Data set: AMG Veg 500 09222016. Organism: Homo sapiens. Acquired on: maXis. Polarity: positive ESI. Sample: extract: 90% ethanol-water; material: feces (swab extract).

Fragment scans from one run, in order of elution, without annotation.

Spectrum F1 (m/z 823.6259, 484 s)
311.2951:7 283.2611:4 256.2359:16 255.2322:94 228.2044:16 227.2007:100 199.1700:6 171.1375:5

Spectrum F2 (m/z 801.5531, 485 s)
801.5494:100 799.5582:16 658.4178:5 657.4164:15 641.4232:12 469.3226:5 255.2325:11 227.2017:11 171.1392:6 117.0912:4

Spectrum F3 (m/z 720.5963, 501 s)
720.5983:100 311.2943:15 283.2635:11 256.2375:11 255.2320:80 228.2009:11 227.2005:86 199.1702:9 171.1382:9 117.0901:16

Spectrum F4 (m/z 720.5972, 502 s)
720.5981:95 311.2954:20 309.2793:19 283.2653:13 255.2313:84 228.2051:11 227.2012:100 199.1686:23 199.1312:11 117.0903:13

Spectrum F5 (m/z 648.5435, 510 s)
648.5464:10 311.2966:8 283.2634:19 256.2382:12 255.2318:100 228.2050:14 227.2010:96 199.1697:13 171.1403:3 95.0859:6

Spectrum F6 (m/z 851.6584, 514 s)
311.2933:5 284.2677:19 283.2632:87 256.2351:8 255.2320:53 228.2042:11 227.2013:100 199.1701:5

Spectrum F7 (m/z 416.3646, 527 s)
416.3647:100 205.1233:6 191.1065:14 177.0909:7 152.0811:12 151.0752:94 150.0673:14 135.0795:4 123.0798:9 122.0735:3

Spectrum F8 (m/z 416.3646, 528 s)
416.3654:100 205.1200:4 191.1077:13 177.0906:7 152.0806:12 151.0757:98 150.0669:13 123.0817:17 122.0712:5

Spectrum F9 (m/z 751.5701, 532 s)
751.5703:100 749.6329:6 748.6283:11 309.2812:1 284.2680:3 283.2632:4 255.2308:3 228.2049:2 227.2036:6 199.1722:2

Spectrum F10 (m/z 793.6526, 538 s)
793.6528:100 791.5502:1 789.6987:1 509.3814:1 312.3006:3 311.2927:3 283.2643:1 255.2291:1 227.1991:1

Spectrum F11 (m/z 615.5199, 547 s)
311.2927:8 309.2793:3 284.2652:16 283.2644:100 256.2335:14 255.2332:57 228.2025:12 227.2003:86 199.1663:7

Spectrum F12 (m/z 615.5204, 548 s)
613.3466:5 311.2919:7 284.2661:20 283.2652:97 255.2325:65 228.2055:15 227.2010:100 199.1712:12 87.0434:4 85.1018:5

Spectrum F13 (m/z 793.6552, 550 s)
793.6561:100 312.2984:18 311.2950:71 285.2690:3 284.2686:11 283.2636:52 256.2377:9 255.2332:50 228.2036:12 227.2009:75

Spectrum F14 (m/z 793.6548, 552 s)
793.6566:100 312.2999:16 311.2976:47 284.2686:7 283.2621:27 256.2372:6 255.2322:28 228.2051:8 227.2007:47 133.0862:2

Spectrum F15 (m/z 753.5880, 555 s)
753.5883:100 525.3922:1 497.3498:1 311.2992:1 255.2306:1

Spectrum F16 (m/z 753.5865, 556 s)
753.5869:100 553.4175:1 311.2902:1 309.2832:1 284.2638:1 227.2004:1

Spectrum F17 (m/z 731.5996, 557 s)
687.4414:4 686.4373:4 312.2984:18 311.2940:100 284.2657:17 283.2628:64 256.2364:17 255.2319:80 228.2021:10 227.2013:98

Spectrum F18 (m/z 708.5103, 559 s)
708.5063:25 664.4501:32 663.4500:100 607.3873:34 551.3235:21 496.2698:28 495.2666:93 439.2030:37 383.1413:27 327.0759:27

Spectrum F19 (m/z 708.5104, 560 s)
708.5089:18 664.4562:41 663.4540:100 608.3988:18 607.3950:24 551.3268:30 496.2728:27 495.2637:40 439.1992:44 327.0815:19

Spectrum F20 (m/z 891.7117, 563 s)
311.2955:6 284.2671:18 283.2624:100 255.2330:10

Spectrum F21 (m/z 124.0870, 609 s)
124.0864:100 83.0610:9

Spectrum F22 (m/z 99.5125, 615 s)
98.0066:35 97.0103:100 92.9478:21 88.0046:54 87.0028:11

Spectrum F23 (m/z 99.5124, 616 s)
98.0054:19 97.0099:100 96.0081:6 94.9540:3 91.9631:3 90.9499:3 88.0044:25 87.0033:13 78.9989:4

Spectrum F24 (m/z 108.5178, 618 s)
106.0146:100 97.0109:60 96.0102:56 95.0111:20 94.9446:20 88.9506:10 88.0021:20 87.0017:17 86.0012:20 77.9960:26

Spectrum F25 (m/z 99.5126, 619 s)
97.0097:65 96.0097:100 93.9552:3 93.8813:4 92.9460:4 90.9489:12 88.0052:12 87.0711:4 87.0045:77 82.9970:6

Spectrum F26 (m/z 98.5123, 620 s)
97.0112:57 96.0100:100 95.0116:18 90.9467:13 87.0057:76

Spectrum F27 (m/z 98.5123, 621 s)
96.0094:77 87.0043:100 86.0084:10

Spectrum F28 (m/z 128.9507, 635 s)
128.9484:94 124.9643:11 120.0261:12 114.9715:100 106.9631:12 97.0075:10 89.9427:15 88.9673:11

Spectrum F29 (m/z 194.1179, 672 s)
194.1196:100 173.9659:11 168.9490:10 149.9649:11 148.9880:8 136.9541:8 135.0462:45 133.0868:14 125.0385:14 110.8991:13

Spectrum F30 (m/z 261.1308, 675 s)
261.1340:100 251.8892:12 237.9456:17 228.9164:21 215.9292:11 201.0544:15 193.0097:12 185.8666:13 171.9262:17 129.9660:13

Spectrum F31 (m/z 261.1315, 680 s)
261.1288:100 246.8805:5 225.8879:5 225.1537:6 219.9029:5 200.8629:7 196.9581:6 183.1123:5 150.9983:6

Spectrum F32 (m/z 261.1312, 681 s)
261.1326:100 237.9524:8 215.9064:6 206.8736:8 202.0778:10 200.0459:14 199.1633:8 178.9510:9 138.9941:7 92.0483:10

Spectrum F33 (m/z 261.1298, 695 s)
261.1332:100 259.2366:7 259.1867:17 259.1178:15 226.8873:8 224.8817:6 191.0865:8 120.0770:12

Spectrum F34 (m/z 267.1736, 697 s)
249.1415:14 208.1777:15 184.0878:10 116.9935:10 100.8549:5 98.9856:100

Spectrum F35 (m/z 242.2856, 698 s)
242.2826:100 173.9881:9 163.1454:8 151.0906:16 85.1024:25

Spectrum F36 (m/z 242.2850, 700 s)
242.2819:100 167.2186:5 141.1326:10 83.0872:15

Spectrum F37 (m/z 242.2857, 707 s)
242.2847:100 242.2537:13 242.2168:11

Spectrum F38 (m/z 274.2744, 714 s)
274.2769:100 256.2632:6 245.1840:6 230.2409:5 135.1134:7 117.0869:4 88.0781:8

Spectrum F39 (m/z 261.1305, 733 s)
261.1306:100 259.1158:19 249.8899:6 236.8835:10 162.0822:10

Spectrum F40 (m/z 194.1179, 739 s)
194.1157:100 178.9871:13 135.0434:41 89.0601:12

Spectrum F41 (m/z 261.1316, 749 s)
261.1329:100 244.1669:10 244.0806:10 241.8765:9 226.8930:12 123.1166:13

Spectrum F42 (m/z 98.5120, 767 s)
97.0109:15 96.0089:100 95.0116:21 87.0024:64 86.0082:21

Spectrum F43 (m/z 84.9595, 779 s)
84.9585:100
